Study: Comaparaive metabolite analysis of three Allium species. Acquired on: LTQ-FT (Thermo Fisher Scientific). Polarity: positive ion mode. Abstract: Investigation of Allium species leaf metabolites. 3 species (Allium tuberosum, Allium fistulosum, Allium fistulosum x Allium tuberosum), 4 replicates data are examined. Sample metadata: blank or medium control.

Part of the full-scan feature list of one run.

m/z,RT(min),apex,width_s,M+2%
1123.676,28.50,1.7e4,45,-
142.097,28.52,4.3e4,28,-
1495.688,28.52,1.5e4,14,-
284.097,28.52,1.2e4,16,-
224.186,28.55,2.5e4,63,-
391.108,28.55,1.2e4,14,-
236.184,28.61,4.8e4,16,-
382.029,28.61,2.5e4,42,-
223.015,28.61,1.3e4,17,-
609.239,28.64,1.0e4,10,-
236.186,28.64,7.1e3,12,-
242.077,28.67,8.6e3,9,-
235.154,28.67,7.3e3,17,-
142.097,28.73,3.7e4,19,-
481.950,28.76,1.5e4,23,-
415.017,28.76,1.2e4,10,-
227.983,28.79,2.1e4,26,-
380.022,28.79,1.8e4,50,-
391.284,28.79,1.8e4,28,-
266.232,28.87,4.4e4,26,-
558.919,28.87,3.9e4,14,-
377.043,28.90,4.3e4,9,-
541.280,28.90,2.7e4,19,-
264.090,28.93,2.5e4,65,-
198.185,28.93,1.8e4,44,-
235.161,28.93,6.6e3,12,-
810.891,28.99,2.3e4,14,-
223.064,29.02,5.0e4,82,-
242.074,29.02,3.1e4,57,-
811.435,29.02,1.7e4,14,-
347.085,29.07,2.5e4,11,-
242.077,29.10,1.3e4,28,-
818.914,29.16,1.7e4,37,-
222.016,29.16,9.0e3,12,-
470.356,29.25,1.6e4,19,-
810.345,29.25,1.2e4,60,-
810.875,29.28,5.1e4,991,-
419.190,29.28,2.6e4,16,-
227.983,29.31,2.4e4,21,-
224.186,29.31,2.1e4,81,-
415.017,29.31,1.7e4,12,-
309.997,29.31,1.5e4,30,-
469.339,29.31,9.9e3,23,-
266.232,29.34,4.1e4,16,-
308.000,29.37,2.6e4,21,-
818.412,29.37,2.6e4,16,-
578.311,29.37,2.4e4,74,-
480.156,29.37,2.1e4,72,-
378.029,29.40,2.1e4,68,-
236.164,29.40,2.0e4,147,-
223.064,29.43,4.0e4,14,-
541.281,29.43,1.9e4,16,-
377.035,29.43,1.2e4,18,-
382.029,29.46,1.9e4,51,-
558.585,29.52,3.5e4,54,-
480.942,29.52,1.6e4,28,-
702.212,29.55,1.3e4,11,-
223.064,29.57,4.8e4,10,-
142.097,29.60,4.0e4,42,-
609.069,29.60,2.2e4,16,-
242.077,29.63,1.6e4,33,-
249.206,29.66,3.3e4,40,-
610.303,29.66,1.5e4,63,-
315.089,29.66,1.3e4,42,-
227.983,29.69,1.9e4,14,-
381.017,29.69,1.3e4,37,-
1123.676,29.72,1.9e4,19,-
625.274,29.81,1.3e4,14,-
266.233,29.84,3.6e4,11,-
379.031,29.84,7.9e3,18,-
223.063,29.87,4.6e4,32,-
558.585,29.90,4.2e4,40,-
578.813,29.90,1.9e4,12,-
198.185,29.90,1.3e4,68,-
266.232,29.93,3.7e4,16,-
284.097,29.93,1.8e4,28,-
1124.677,29.93,1.0e4,14,-
142.097,30.01,4.3e4,31,-
1495.656,30.01,1.8e4,19,-
610.260,30.01,1.7e4,97,-
610.294,30.04,3.0e4,67,-
609.309,30.04,1.4e4,42,-
195.087,30.07,1.7e4,30,-
612.287,30.07,9.2e3,10,-
538.148,30.13,1.4e4,12,-
142.098,30.16,3.4e4,9,-
470.357,30.16,1.2e4,23,-
222.016,30.19,1.3e4,19,-
225.015,30.19,1.2e4,14,-
142.097,30.22,3.4e4,30,-
241.071,30.22,2.1e4,75,-
309.997,30.22,1.6e4,54,-
811.878,30.22,1.0e4,14,-
810.894,30.25,3.6e4,16,-
377.036,30.25,1.2e4,12,-
379.042,30.25,1.1e4,19,-
541.281,30.27,2.1e4,23,-
481.950,30.27,1.8e4,21,-
534.061,30.27,8.6e3,23,-
382.029,30.30,2.5e4,18,-
